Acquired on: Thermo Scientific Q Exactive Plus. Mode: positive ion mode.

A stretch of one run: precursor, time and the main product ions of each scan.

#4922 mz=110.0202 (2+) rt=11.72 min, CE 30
55.5117 = 135
56.5731 = 151
61.1297 = 148
66.1231 = 160
66.2289 = 137
68.1326 = 999
71.7254 = 146
97.4236 = 532
152.7309 = 151

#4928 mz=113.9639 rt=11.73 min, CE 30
70.0073 = 999
92.4175 = 554
95.4468 = 646

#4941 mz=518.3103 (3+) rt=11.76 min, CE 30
110.0362 = 373
110.5379 = 51
117.0545 = 55
117.0907 = 47
121.0646 = 90
124.0807 = 62
131.0704 = 43
133.0859 = 546
146.0941 = 51
149.0236 = 107
155.0988 = 58
163.0390 = 449
164.0425 = 40
175.0966 = 40
177.1122 = 267
193.0496 = 266
199.1252 = 51
207.0653 = 999
208.0684 = 106
221.1383 = 125
228.0704 = 44
237.0754 = 196
243.1511 = 46
281.1016 = 86
325.1285 = 50
369.1561 = 49
656.9066 = 42
665.4170 = 63

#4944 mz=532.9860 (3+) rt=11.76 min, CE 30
110.0362 = 538
110.5378 = 61
117.0545 = 81
117.0909 = 60
121.0646 = 100
124.0805 = 85
131.0703 = 68
133.0859 = 670
134.0892 = 45
146.0935 = 66
149.0233 = 140
155.0989 = 66
163.0390 = 414
164.0425 = 42
176.0759 = 44
177.1122 = 270
193.0494 = 147
199.1255 = 55
207.0653 = 999
208.0685 = 106
221.1385 = 142
237.0758 = 99
243.1520 = 40
281.1013 = 97
325.1281 = 83
381.3155 = 43
399.3246 = 63
678.9180 = 61
687.4366 = 101
687.9351 = 52

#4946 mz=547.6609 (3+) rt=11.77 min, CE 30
117.0547 = 83
117.0908 = 118
121.0648 = 106
124.0808 = 146
131.0704 = 92
133.0859 = 956
134.0893 = 48
146.0938 = 87
149.0235 = 231
155.0990 = 56
163.0389 = 386
165.0910 = 49
168.1070 = 50
175.0973 = 52
176.0759 = 52
177.1123 = 450
178.1156 = 41
193.0495 = 295
199.1254 = 102
207.0654 = 999
208.0686 = 103
221.1389 = 175
229.6522 = 42
237.0759 = 293
243.1517 = 73
265.1652 = 55
273.6778 = 40
281.1023 = 152
325.1284 = 111
369.1532 = 68
700.9340 = 70
709.4510 = 61
709.9501 = 64
844.4578 = 65
902.4972 = 42

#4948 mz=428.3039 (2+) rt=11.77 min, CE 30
68.2027 = 387
73.0291 = 167
85.0288 = 80
87.0443 = 269
89.0598 = 999
97.4227 = 112
97.4282 = 91
103.0753 = 71
105.0695 = 72
110.0364 = 260
115.0756 = 76
117.0911 = 494
126.6238 = 62
133.0860 = 645
138.7213 = 59
149.0239 = 172
175.0555 = 72
175.1333 = 101
177.1120 = 174
193.0500 = 356
199.1478 = 59
221.1393 = 81
230.7775 = 62
237.0764 = 141
246.2066 = 60
341.0645 = 92
385.0925 = 114
393.2814 = 64
411.2827 = 104
415.2547 = 122
447.2706 = 436
470.2878 = 267
473.2986 = 65
531.3387 = 83
606.4048 = 176
664.4543 = 94

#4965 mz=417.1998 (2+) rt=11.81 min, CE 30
89.0598 = 109
133.0858 = 50
184.0443 = 227
184.5455 = 44
195.1230 = 42
206.0576 = 999
206.5593 = 223
303.1156 = 119
325.1286 = 194
325.6309 = 68
333.6411 = 46
385.0924 = 68
429.1181 = 45
473.1440 = 51

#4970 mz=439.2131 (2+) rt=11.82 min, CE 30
89.0598 = 174
133.0860 = 75
184.0443 = 256
193.0495 = 61
206.0576 = 999
206.5592 = 201
325.1285 = 199
325.6304 = 65
333.6416 = 45
347.1416 = 180
347.6433 = 73
355.6548 = 50
385.0916 = 94
429.1175 = 68
473.1454 = 64

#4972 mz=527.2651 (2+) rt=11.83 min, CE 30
73.0289 = 185
80.0548 = 66
87.0442 = 193
88.0231 = 109
89.0598 = 696
102.0675 = 87
110.0362 = 659
110.5380 = 96
117.0909 = 48
131.0703 = 48
133.0859 = 462
149.0234 = 427
163.0388 = 49
177.1121 = 139
184.0447 = 54
193.0495 = 999
194.0529 = 73
206.0577 = 179
207.0650 = 79
221.1385 = 56
237.0759 = 404
281.1021 = 89
325.1289 = 63
341.0658 = 59
369.1542 = 48
385.0918 = 378
386.0963 = 84
405.2119 = 89
413.7253 = 119
414.2278 = 82
429.1182 = 192
435.7370 = 66
509.3498 = 102
509.7457 = 48
844.4537 = 87
1036.4968 = 51

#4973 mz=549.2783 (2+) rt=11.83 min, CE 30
80.0548 = 69
87.0442 = 171
88.0232 = 120
89.0598 = 692
102.0676 = 66
110.0362 = 597
110.5379 = 58
124.0807 = 52
133.0859 = 409
149.0234 = 370
177.1122 = 166
184.0443 = 49
193.0495 = 999
194.0530 = 82
206.0576 = 195
206.5594 = 45
207.0653 = 63
221.1387 = 54
237.0759 = 410
281.1021 = 78
325.1281 = 56
341.0664 = 51
359.0764 = 52
385.0918 = 368
386.0947 = 62
427.2251 = 83
429.1182 = 256
430.1215 = 46
435.7382 = 172
436.2402 = 54
473.1438 = 46
523.2468 = 42
531.7592 = 77
532.2607 = 47
888.4795 = 78

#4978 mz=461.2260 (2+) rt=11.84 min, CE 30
89.0597 = 250
110.0362 = 43
133.0858 = 105
184.0441 = 236
184.5461 = 47
193.0495 = 78
206.0574 = 999
206.5591 = 242
325.1282 = 128
347.1412 = 223
347.6433 = 92
355.6544 = 82
369.1542 = 145
369.6563 = 44
377.6675 = 71
385.0917 = 127
429.1174 = 72
444.1984 = 46
473.1438 = 81

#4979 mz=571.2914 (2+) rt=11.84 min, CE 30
80.0547 = 59
87.0441 = 184
88.0231 = 104
89.0597 = 745
102.0675 = 66
110.0362 = 551
110.5378 = 56
124.0806 = 51
133.0858 = 454
149.0233 = 370
177.1121 = 163
184.0442 = 99
193.0494 = 999
194.0529 = 76
206.0574 = 301
206.5591 = 54
207.0650 = 62
221.1384 = 64
237.0757 = 464
281.1021 = 92
325.1279 = 52
341.0655 = 62
359.0759 = 58
385.0915 = 369
386.0947 = 55
429.1179 = 399
430.1216 = 71
449.2382 = 75
457.7512 = 162
458.2525 = 56
473.1447 = 62
545.2589 = 60
553.7721 = 121
554.2736 = 68
696.4366 = 70
932.5045 = 66

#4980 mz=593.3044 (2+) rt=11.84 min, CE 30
87.0441 = 258
88.0231 = 128
89.0597 = 949
102.0675 = 106
110.0362 = 680
110.5378 = 84
117.0908 = 58
124.0808 = 79
133.0858 = 619
149.0233 = 377
177.1120 = 258
180.1017 = 89
184.0441 = 100
193.0494 = 999
194.0529 = 73
199.1251 = 64
206.0574 = 355
206.5590 = 60
207.0651 = 82
221.1382 = 99
237.0757 = 457
281.1021 = 95
303.1704 = 106
325.1284 = 62
341.0658 = 72
359.0760 = 73
385.0916 = 481
386.0952 = 58
429.1177 = 469
430.1214 = 90
473.1444 = 81
479.7650 = 98
567.2728 = 64
575.7850 = 133
576.2850 = 72
740.4626 = 82

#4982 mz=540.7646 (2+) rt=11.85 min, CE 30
80.0547 = 116
87.0441 = 204
88.0232 = 182
89.0598 = 865
102.0675 = 84
110.0362 = 719
110.5379 = 87
117.0912 = 49
124.0806 = 68
131.0703 = 47
133.0858 = 551
149.0234 = 461
162.0312 = 84
177.1122 = 218
184.0443 = 235
193.0495 = 999
194.0531 = 68
198.0883 = 48
206.0576 = 654
206.5590 = 137
207.0652 = 75
221.1378 = 55
237.0758 = 506
238.0800 = 62
255.0864 = 53
281.1012 = 114
325.1275 = 67
341.0654 = 51
359.0764 = 47
385.0916 = 252
427.2254 = 102
429.1179 = 249
430.1220 = 48
435.7396 = 80
473.1405 = 56
888.4805 = 56

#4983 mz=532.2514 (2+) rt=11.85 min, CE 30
80.0547 = 89
87.0441 = 235
88.0231 = 153
89.0597 = 999
101.0597 = 101
102.0675 = 95
103.0390 = 52
110.0362 = 664
110.5379 = 58
117.0909 = 57
124.0807 = 62
131.0702 = 54
133.0858 = 605
149.0234 = 349
162.0311 = 114
176.0754 = 63
177.1121 = 265
184.0441 = 302
184.5461 = 59
193.0495 = 765
194.0533 = 64
206.0575 = 894
206.5591 = 180
207.0642 = 75
221.1388 = 81
237.0757 = 406
238.0786 = 46
281.1022 = 131
325.1291 = 72
341.0680 = 54
369.1533 = 45
385.0917 = 216
386.0949 = 47
429.1178 = 304
430.1221 = 63
473.1436 = 83

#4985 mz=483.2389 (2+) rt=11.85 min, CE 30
89.0597 = 295
117.0909 = 166
133.0858 = 136
162.1124 = 121
175.1328 = 71
184.0441 = 270
184.5459 = 54
193.0495 = 83
206.0574 = 999
206.5591 = 229
325.1281 = 69
347.1414 = 118
347.6436 = 41
369.1543 = 142
369.6560 = 43
377.6676 = 75
385.0914 = 147
391.1671 = 75
429.1185 = 74
466.2124 = 40
473.1441 = 83
517.1704 = 41

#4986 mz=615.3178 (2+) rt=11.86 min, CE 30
87.0441 = 278
88.0232 = 118
89.0597 = 999
102.0675 = 130
110.0362 = 596
110.5378 = 56
117.0910 = 59
124.0806 = 86
131.0701 = 67
133.0858 = 736
149.0234 = 375
177.1120 = 290
184.0442 = 143
193.0494 = 889
194.0527 = 72
199.1252 = 67
206.0574 = 446
206.5592 = 97
207.0648 = 69
221.1383 = 136
237.0758 = 460
281.1019 = 114
325.1280 = 61
341.0652 = 75
385.0916 = 433
386.0947 = 68
429.1179 = 654
430.1212 = 120
473.1440 = 130
501.7790 = 68
589.2853 = 67
597.7987 = 191
598.2991 = 95
606.8027 = 70
767.4620 = 57
784.4894 = 121

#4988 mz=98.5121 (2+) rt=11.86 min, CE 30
50.8129 = 98
51.5293 = 79
53.0393 = 88
53.7070 = 83
55.0549 = 192
56.9429 = 138
57.0340 = 90
57.3605 = 88
57.9355 = 426
61.5200 = 90
69.1229 = 93
70.0656 = 115
72.9377 = 332
73.8933 = 89
79.0547 = 334
81.0701 = 999
87.0041 = 358
88.0044 = 105
90.9476 = 120
98.5124 = 110
105.4299 = 88
113.9639 = 246
131.9739 = 210
154.9911 = 121
160.5113 = 90
171.9410 = 86

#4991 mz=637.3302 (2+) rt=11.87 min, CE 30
88.0232 = 124
89.0598 = 999
102.0675 = 149
110.0362 = 535
110.5380 = 58
117.0910 = 83
124.0806 = 110
131.0703 = 74
133.0859 = 820
146.0938 = 67
149.0234 = 313
162.0312 = 68
177.1121 = 321
184.0443 = 195
193.0495 = 698
194.0530 = 53
199.1253 = 71
206.0575 = 603
206.5593 = 107
207.0645 = 52
221.1385 = 135
237.0759 = 363
243.1516 = 56
281.1022 = 114
325.1284 = 69
341.0658 = 69
359.0765 = 51
385.0916 = 360
386.0950 = 55
429.1182 = 566
430.1214 = 85
473.1443 = 136
619.8118 = 137
620.3130 = 53
628.8158 = 57
828.5167 = 99

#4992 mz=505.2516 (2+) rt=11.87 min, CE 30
73.0289 = 42
89.0598 = 365
110.0363 = 65
133.0859 = 198
149.0234 = 41
177.1122 = 58
184.0443 = 214
193.0497 = 84
206.0576 = 999
206.5593 = 187
325.1284 = 52
347.1416 = 88
369.1545 = 140
377.6677 = 81
385.0919 = 151
391.1681 = 118
391.6687 = 42
399.6811 = 99
413.1814 = 53
421.6945 = 50
429.1180 = 97
473.1448 = 86
488.2251 = 58
517.1695 = 42

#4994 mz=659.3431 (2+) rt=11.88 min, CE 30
102.0676 = 159
110.0363 = 573
110.5380 = 65
117.0910 = 104
124.0807 = 125
131.0703 = 86
133.0859 = 999
134.0892 = 61
146.0939 = 90
149.0235 = 329
155.0992 = 70
162.0313 = 82
177.1122 = 425
184.0443 = 247
193.0496 = 692
194.0531 = 60
199.1253 = 106
206.0576 = 681
206.5593 = 144
221.1385 = 197
229.6520 = 69
237.0760 = 338
243.1517 = 64
281.1022 = 120
325.1285 = 67
341.0658 = 67
359.0762 = 62
385.0918 = 353
386.0952 = 58
429.1183 = 539
430.1214 = 91
473.1445 = 161
517.1711 = 61
641.8249 = 113
650.8307 = 76
872.5429 = 90

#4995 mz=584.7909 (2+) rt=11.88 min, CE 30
87.0442 = 290
88.0232 = 108
89.0598 = 999
102.0675 = 171
103.0390 = 52
110.0363 = 378
110.5379 = 51
117.0911 = 70
124.0807 = 116
131.0702 = 52
133.0859 = 646
146.0938 = 73
149.0235 = 180
155.0992 = 58
162.0313 = 106
168.1069 = 46
177.1122 = 276
184.0443 = 312
184.5459 = 65
193.0497 = 329
199.1254 = 78
206.0576 = 907
206.5593 = 179
207.0640 = 57
221.1387 = 105
237.0760 = 142
281.1020 = 73
325.1280 = 51
385.0918 = 150
429.1181 = 130
473.1447 = 72

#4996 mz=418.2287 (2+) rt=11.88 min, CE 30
72.0813 = 618
73.0288 = 48
86.0967 = 42
89.0599 = 106
97.4222 = 93
97.4290 = 51
99.0552 = 86
110.0364 = 43
120.0808 = 999
121.0840 = 61
130.0655 = 111
132.0808 = 81
133.0857 = 64
159.0918 = 567
160.0951 = 63
163.0755 = 50
180.1019 = 912
181.1048 = 71
187.0865 = 165
206.0563 = 46
230.1287 = 101
258.1236 = 265
272.1741 = 73
279.1708 = 74
294.1373 = 190
389.0869 = 54
400.3305 = 68
444.2040 = 189
543.2719 = 43
557.2913 = 156
558.2896 = 40

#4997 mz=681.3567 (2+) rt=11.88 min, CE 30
102.0675 = 178
103.0389 = 62
110.0362 = 539
110.5379 = 62
117.0910 = 123
124.0807 = 142
131.0702 = 90
133.0859 = 999
134.0893 = 57
146.0938 = 90
149.0235 = 341
155.0991 = 67
162.0312 = 83
177.1122 = 392
184.0443 = 263
193.0496 = 645
194.0530 = 60
199.1254 = 104
206.0576 = 747
206.5593 = 155
221.1386 = 187
237.0759 = 311
243.1517 = 66
281.1021 = 122
325.1285 = 73
341.0656 = 78
359.0762 = 60
385.0918 = 388
386.0952 = 69
429.1182 = 533
430.1217 = 89
473.1442 = 167
517.1710 = 60
663.8383 = 88
672.8441 = 68
916.5682 = 68

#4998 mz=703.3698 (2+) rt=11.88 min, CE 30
102.0676 = 179
110.0363 = 498
113.0596 = 66
117.0910 = 121
124.0807 = 150
131.0703 = 87
133.0859 = 999
146.0939 = 90
149.0235 = 367
155.0992 = 74
162.0312 = 75
177.1122 = 448
184.0443 = 264
193.0496 = 686
199.1253 = 117
206.0576 = 686
206.5593 = 151
221.1386 = 196
229.6519 = 68
237.0760 = 308
243.1515 = 78
251.6649 = 71
281.1024 = 115
325.1286 = 76
341.0655 = 86
359.0763 = 64
385.0919 = 399
386.0957 = 72
429.1183 = 570
430.1220 = 98
473.1443 = 190
517.1703 = 67
685.8517 = 110
694.8572 = 102
703.3690 = 102
960.5964 = 88

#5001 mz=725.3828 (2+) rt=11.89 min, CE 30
102.0676 = 173
103.0390 = 62
110.0363 = 410
113.0597 = 74
117.0911 = 141
124.0807 = 133
131.0703 = 82
133.0860 = 999
134.0893 = 60
146.0939 = 85
149.0235 = 306
155.0993 = 66
162.0312 = 74
177.1123 = 446
184.0444 = 237
193.0497 = 596
194.0532 = 70
199.1254 = 108
206.0576 = 726
206.5593 = 167
221.1387 = 192
229.6517 = 65
237.0760 = 276
243.1517 = 73
281.1023 = 105
325.1282 = 66
341.0658 = 77
385.0920 = 410
386.0953 = 80
429.1183 = 521
430.1215 = 104
473.1446 = 178
517.1705 = 78
707.8646 = 64
716.8690 = 74
725.3811 = 109

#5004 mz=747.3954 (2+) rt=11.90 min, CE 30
103.0389 = 73
110.0363 = 465
113.0597 = 82
117.0910 = 141
124.0806 = 135
131.0703 = 102
133.0859 = 999
134.0893 = 71
146.0937 = 88
149.0235 = 374
162.0313 = 115
177.1122 = 433
184.0443 = 363
184.5459 = 65
193.0496 = 686
194.0529 = 71
199.1253 = 109
206.0576 = 846
206.5592 = 177
221.1387 = 202
229.6519 = 69
237.0760 = 321
243.1515 = 80
251.6649 = 68
281.1020 = 124
325.1285 = 78
341.0660 = 98
359.0766 = 81
385.0919 = 478
386.0956 = 86
429.1184 = 539
430.1215 = 121
473.1445 = 205
517.1711 = 92
738.8835 = 94
747.3959 = 150

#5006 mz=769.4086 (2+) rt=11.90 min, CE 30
110.0363 = 363
113.0597 = 68
117.0910 = 135
124.0807 = 105
131.0702 = 106
133.0859 = 999
134.0893 = 64
146.0938 = 65
149.0235 = 371
162.0313 = 100
168.1069 = 69
175.0967 = 68
177.1122 = 428
184.0443 = 324
184.5460 = 78
193.0496 = 679
194.0530 = 88
199.1254 = 107
206.0576 = 795
206.5593 = 191
221.1387 = 177
229.6518 = 65
237.0759 = 280
243.1516 = 71
281.1021 = 112
325.1287 = 71
341.0659 = 106
359.0762 = 86
385.0920 = 484
386.0955 = 116
429.1182 = 526
430.1216 = 124
473.1443 = 200
517.1710 = 83
760.8947 = 71
769.4135 = 154

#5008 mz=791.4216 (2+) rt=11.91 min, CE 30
110.0363 = 392
113.0597 = 73
117.0911 = 130
124.0806 = 96
131.0702 = 98
133.0859 = 999
134.0892 = 58
146.0938 = 79
149.0235 = 351
155.0992 = 57
162.0312 = 93
175.0966 = 69
177.1122 = 416
184.0443 = 340
184.5462 = 58
193.0497 = 621
199.1254 = 90
206.0577 = 824
206.5593 = 172
221.1387 = 173
237.0760 = 259
243.1519 = 62
251.6645 = 62
281.1024 = 130
325.1281 = 74
341.0656 = 99
359.0761 = 93
385.0919 = 461
386.0956 = 89
429.1183 = 518
430.1210 = 95
473.1444 = 224
517.1700 = 93
782.9103 = 108
783.4089 = 60
791.4241 = 199

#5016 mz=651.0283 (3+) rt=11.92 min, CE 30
146.0938 = 54
149.0235 = 156
162.0313 = 111
177.1122 = 261
184.0443 = 330
184.5461 = 61
193.0496 = 349
199.1252 = 66
206.0575 = 999
206.5593 = 222
207.0612 = 42
221.1386 = 128
237.0760 = 152
243.1517 = 46
281.1022 = 71
325.1286 = 50
385.0919 = 241
386.0957 = 50
429.1184 = 184
473.1444 = 120
517.1708 = 45

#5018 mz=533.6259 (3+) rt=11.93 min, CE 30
133.0859 = 330
149.0235 = 58
162.0313 = 88
177.1121 = 131
184.0443 = 295
184.5458 = 67
193.0496 = 136
206.0575 = 999
206.5593 = 277
207.0625 = 72
221.1384 = 54
237.0760 = 44
385.0921 = 158
429.1186 = 92
473.1443 = 79

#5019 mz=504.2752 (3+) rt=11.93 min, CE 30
110.0363 = 71
133.0859 = 281
149.0234 = 50
162.0313 = 89
177.1121 = 125
184.0442 = 232
184.5458 = 65
193.0493 = 93
206.0575 = 999
206.5592 = 214
221.1382 = 44
325.1283 = 42
369.1544 = 46
385.0917 = 127
429.1179 = 64
473.1452 = 68

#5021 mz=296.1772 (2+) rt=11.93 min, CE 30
55.0549 = 58
60.0814 = 292
67.0548 = 170
67.8270 = 68
69.0704 = 53
79.0546 = 155
81.0700 = 190
85.0285 = 999
88.0393 = 98
91.0541 = 152
93.0699 = 145
95.0855 = 145
105.0698 = 127
107.0856 = 72
109.1013 = 55
117.0698 = 69
119.0855 = 118
121.1012 = 72
130.0861 = 54
131.0853 = 103
133.1010 = 82
135.1168 = 42
144.1017 = 136
145.1009 = 62
147.1165 = 59
159.1166 = 51
162.1123 = 82
167.6040 = 44
173.1326 = 42
175.1476 = 56
180.6124 = 45
200.6275 = 51
235.6675 = 121
256.1540 = 85
296.1781 = 154
327.2318 = 42

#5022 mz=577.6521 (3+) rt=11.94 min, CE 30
124.0807 = 46
133.0858 = 427
149.0234 = 92
155.0990 = 42
162.0312 = 77
177.1122 = 196
184.0442 = 259
184.5460 = 45
193.0495 = 162
199.1254 = 49
206.0575 = 999
206.5591 = 232
207.0616 = 52
221.1385 = 80
237.0759 = 58
385.0919 = 156
429.1180 = 92
473.1446 = 79

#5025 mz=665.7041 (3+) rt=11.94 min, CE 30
146.0937 = 53
149.0234 = 150
155.0990 = 41
162.0311 = 105
175.0963 = 40
177.1121 = 257
184.0442 = 305
184.5461 = 66
193.0496 = 302
199.1253 = 77
206.0575 = 999
206.5592 = 235
207.0629 = 53
221.1387 = 121
237.0758 = 132
281.1018 = 86
325.1287 = 62
385.0918 = 212
386.0954 = 42
429.1184 = 159
473.1444 = 110
517.1703 = 44

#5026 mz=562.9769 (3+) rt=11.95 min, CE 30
124.0805 = 43
133.0859 = 380
149.0234 = 112
162.0311 = 101
177.1121 = 191
184.0442 = 311
184.5459 = 65
193.0495 = 192
199.1253 = 42
206.0574 = 999
206.5592 = 270
207.0604 = 46
221.1384 = 86
237.0758 = 60
281.1024 = 41
325.1291 = 49
385.0919 = 157
386.0949 = 45
429.1181 = 84
473.1443 = 82

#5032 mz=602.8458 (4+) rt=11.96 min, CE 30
175.0961 = 45
177.1121 = 301
184.0442 = 283
184.5456 = 64
193.0496 = 216
199.1253 = 88
206.0575 = 999
206.5591 = 244
207.0614 = 51
221.1383 = 125
237.0759 = 83
243.1514 = 54
281.1021 = 73
301.1544 = 41
325.1288 = 52
329.0896 = 86
369.1543 = 49
385.0923 = 159
429.1170 = 87
473.1452 = 73
479.1568 = 113

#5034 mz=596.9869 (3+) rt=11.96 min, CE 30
124.0806 = 59
131.0703 = 47
133.0858 = 444
146.0936 = 44
149.0234 = 106
162.0312 = 104
177.1121 = 209
184.0442 = 287
184.5460 = 58
193.0496 = 184
199.1253 = 51
206.0575 = 999
206.5592 = 203
207.0612 = 46
221.1387 = 78
237.0759 = 73
281.1026 = 51
385.0919 = 136
429.1186 = 75
473.1453 = 74

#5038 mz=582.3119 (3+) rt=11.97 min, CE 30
124.0808 = 93
131.0698 = 50
133.0858 = 548
146.0936 = 70
149.0236 = 141
155.0991 = 42
162.0313 = 86
177.1122 = 281
184.0443 = 303
184.5466 = 52
193.0495 = 203
199.1255 = 68
206.0576 = 999
206.5592 = 236
207.0619 = 62
221.1387 = 102
237.0757 = 93
274.2740 = 188
281.1019 = 79
325.1295 = 65
385.0917 = 148
429.1184 = 94
473.1465 = 82

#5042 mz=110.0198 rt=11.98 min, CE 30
77.9737 = 191
94.1977 = 163
96.8809 = 177
97.4248 = 999
100.2114 = 172
100.2363 = 172
